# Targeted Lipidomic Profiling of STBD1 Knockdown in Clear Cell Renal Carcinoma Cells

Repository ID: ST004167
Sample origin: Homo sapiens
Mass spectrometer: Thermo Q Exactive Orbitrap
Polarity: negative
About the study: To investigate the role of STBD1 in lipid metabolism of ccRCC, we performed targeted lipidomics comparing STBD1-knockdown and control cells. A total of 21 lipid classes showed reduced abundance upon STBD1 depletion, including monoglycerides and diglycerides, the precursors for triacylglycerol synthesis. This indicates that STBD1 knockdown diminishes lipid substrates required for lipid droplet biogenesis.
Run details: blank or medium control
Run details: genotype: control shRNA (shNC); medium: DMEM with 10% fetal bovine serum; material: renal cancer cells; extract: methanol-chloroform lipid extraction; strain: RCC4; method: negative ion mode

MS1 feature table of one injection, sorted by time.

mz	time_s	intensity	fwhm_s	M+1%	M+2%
433.113	234	3.3e4	8	-	-
572.853	234	3.3e4	14	-	-
443.866	234	3.2e4	24	-	-
430.114	234	2.9e4	8	-	-
507.876	234	2.9e4	11	-	-
431.113	234	2.9e4	8	-	-
594.839	234	2.8e4	14	-	-
526.850	234	2.7e4	12	-	-
458.889	234	2.2e4	14	-	-
258.901	234	2.2e4	16	-	-
433.874	234	2.1e4	19	-	-
275.880	234	2.1e4	10	-	-
211.097	234	1.9e4	10	-	-
316.897	234	1.8e4	19	-	-
255.197	234	1.8e4	20	-	-
468.897	234	1.8e4	12	-	-
476.086	234	1.8e4	8	-	-
456.862	234	1.7e4	19	-	-
501.862	234	1.7e4	22	-	-
427.859	234	1.7e4	19	-	-
401.926	234	1.6e4	14	-	-
666.843	234	1.6e4	13	-	-
312.205	234	1.6e4	16	-	-
248.910	234	1.5e4	26	-	-
379.922	234	1.5e4	21	-	-
569.848	234	1.4e4	18	-	-
260.916	234	1.4e4	13	-	-
442.167	234	1.4e4	8	-	-
289.886	234	1.4e4	17	-	-
446.331	234	1.4e4	8	-	-
203.060	234	1.4e4	13	-	-
453.927	234	1.3e4	22	-	-
528.845	234	1.3e4	16	-	-
592.838	234	1.2e4	19	-	-
249.964	234	1.2e4	36	-	-
460.857	234	1.1e4	24	-	-
498.848	234	1.1e4	25	-	-
248.955	234	1.1e4	14	-	-
225.077	234	1.1e4	18	-	-
510.154	234	1.0e4	6	-	-
356.923	234	1.0e4	10	-	-
642.839	234	1.0e4	23	-	-
473.283	235	6.9e4	11	34	-
394.891	235	6.4e4	25	-	-
649.390	235	4.9e4	11	66	-
439.889	235	4.9e4	11	-	-
200.858	235	4.7e4	14	-	-
328.904	235	4.3e4	22	-	-
362.941	235	3.8e4	25	-	-
371.901	235	3.7e4	11	-	-
390.902	235	3.6e4	24	-	-
508.877	235	3.5e4	22	-	-
398.213	235	3.3e4	11	-	-
221.154	235	3.2e4	13	-	-
530.867	235	3.0e4	28	-	-
365.888	235	3.0e4	13	-	-
462.879	235	2.9e4	31	-	-
386.862	235	2.8e4	18	-	-
384.885	235	2.6e4	16	-	-
458.863	235	2.5e4	19	-	-
452.873	235	2.3e4	13	-	-
432.115	235	2.2e4	6	-	-
393.894	235	2.2e4	13	-	-
233.103	235	2.1e4	13	-	-
524.850	235	1.9e4	13	-	-
288.937	235	1.9e4	16	-	-
390.874	235	1.8e4	14	-	-
212.911	235	1.8e4	17	-	-
495.846	235	1.7e4	11	-	-
381.280	235	1.7e4	16	-	-
258.916	235	1.6e4	22	-	-
534.862	235	1.6e4	19	-	-
323.221	235	1.5e4	11	-	-
445.832	235	1.5e4	14	-	-
372.138	235	1.4e4	8	-	-
402.885	235	1.4e4	13	-	-
531.885	235	1.4e4	13	-	-
636.827	235	1.3e4	22	-	-
417.119	235	1.3e4	10	-	-
201.859	235	1.3e4	21	-	-
254.917	235	1.3e4	12	-	-
1365.975	235	1.2e4	26	-	-
792.860	235	1.2e4	19	-	-
579.841	235	1.2e4	9	-	-
285.909	235	1.2e4	17	-	-
392.125	235	1.2e4	10	-	-
590.825	235	1.2e4	17	-	-
583.885	235	1.1e4	27	-	-
255.233	237	8.3e4	10	22	-
398.887	237	3.6e4	11	-	-
532.867	237	3.4e4	21	-	-
226.966	237	1.9e4	13	-	-
308.917	237	1.8e4	26	-	-
215.092	237	1.8e4	18	-	-
335.891	237	1.6e4	15	-	-
339.233	237	1.6e4	28	-	-
320.887	237	1.6e4	8	-	-
434.144	237	1.5e4	8	-	-
240.928	237	1.5e4	21	-	-
575.864	237	1.5e4	31	-	-
330.900	237	1.5e4	18	-	-
512.879	237	1.5e4	13	-	-
454.850	237	1.4e4	37	-	-
322.887	237	1.4e4	16	-	-
361.164	237	1.3e4	38	-	-
338.198	237	1.3e4	19	-	-
289.130	237	1.2e4	14	-	-
498.139	237	1.2e4	10	-	-
542.842	237	1.2e4	18	-	-
634.824	237	1.2e4	16	-	-
580.867	237	1.2e4	16	-	-
570.838	237	1.1e4	18	-	-
214.145	237	1.0e4	41	-	-
317.952	237	1.0e4	33	-	-
464.879	239	4.2e4	21	-	-
598.855	239	2.5e4	31	-	-
283.171	239	2.1e4	14	-	-
333.938	239	1.9e4	11	-	-
293.249	239	1.7e4	10	-	-
522.837	239	1.6e4	17	-	-
269.155	239	1.1e4	35	-	-
485.349	242	1.1e4	42	-	-
658.812	243	1.1e4	30	-	-
272.231	243	1.0e4	90	-	-
426.172	245	1.1e5	11	33	-
410.177	245	9.2e4	11	31	-
400.147	245	2.6e4	8	27	53
379.180	245	1.9e4	8	-	-
712.839	245	1.7e4	41	-	-
526.877	245	1.4e4	64	-	-
416.143	245	1.3e4	8	-	-
457.299	247	2.1e4	11	-	-
455.319	247	1.5e4	8	-	-
581.370	247	1.2e4	15	-	-
791.586	247	1.1e4	6	-	-
675.405	247	1.0e4	15	-	-
723.596	248	4.4e4	8	46	-
440.224	248	4.0e4	13	27	-
431.299	248	2.0e4	10	-	-
484.163	248	1.3e4	10	-	-
483.223	248	1.3e4	8	-	-
722.600	248	1.0e4	6	-	-
397.169	248	1.0e4	8	-	-
457.227	250	4.8e4	11	34	-
733.337	250	3.4e4	13	-	-
482.167	250	2.2e4	10	-	-
697.361	250	1.8e4	8	41	-
281.249	250	1.8e4	13	-	-
808.574	250	1.2e4	6	-	-
743.367	251	3.2e4	13	47	-
734.340	251	2.7e4	8	51	44
518.143	251	1.5e4	11	-	-
832.254	251	1.1e4	10	-	-
1365.977	268	1.3e4	17	-	-
370.279	269	8.7e4	14	25	-
438.267	270	1.1e4	11	-	-
231.917	270	1.0e4	53	-	-
492.347	278	2.1e4	14	-	-
574.850	280	1.0e4	41	-	-
369.174	286	2.1e4	9	-	-
734.830	288	1.0e4	33	-	-
553.459	292	2.7e4	11	-	-
667.437	292	1.2e4	7	-	-
1265.983	294	1.2e4	39	-	-
543.431	296	1.5e4	11	37	-
636.827	297	1.2e4	19	-	-
425.307	300	6.1e4	9	26	-
459.328	300	2.0e4	10	-	-
219.087	300	1.3e4	23	-	-
200.859	306	3.2e4	13	-	-
346.872	306	1.5e4	10	-	-
243.953	307	5.6e4	39	-	-
226.963	308	1.7e4	32	-	-
340.941	310	2.5e4	40	32	-
634.890	310	1.2e4	24	-	-
257.140	311	1.1e4	7	-	-
298.888	314	1.1e4	28	-	-
429.860	314	1.0e4	22	-	-
765.473	316	1.0e4	13	-	-
578.142	318	1.0e5	11	43	34
588.171	318	3.6e4	11	38	-
568.113	318	3.6e4	9	42	74
581.141	318	2.2e4	8	-	-
628.124	318	1.3e4	8	-	-
214.783	318	1.1e4	77	-	-
479.225	319	5.2e4	11	33	37
559.217	319	3.6e4	9	42	-
533.217	319	1.9e4	6	-	-
489.254	319	1.8e4	9	-	-
205.839	321	1.8e4	72	-	-
459.328	322	3.4e4	8	32	-
431.248	322	1.9e4	8	-	-
244.898	322	1.5e4	27	-	-
583.378	325	2.5e4	8	-	-
593.407	325	1.8e4	6	-	-
505.333	325	1.4e4	11	-	-
933.491	327	2.0e4	16	-	-
854.832	329	1.1e4	23	-	-
1001.480	329	1.0e4	11	-	-
536.372	330	1.6e4	11	-	-
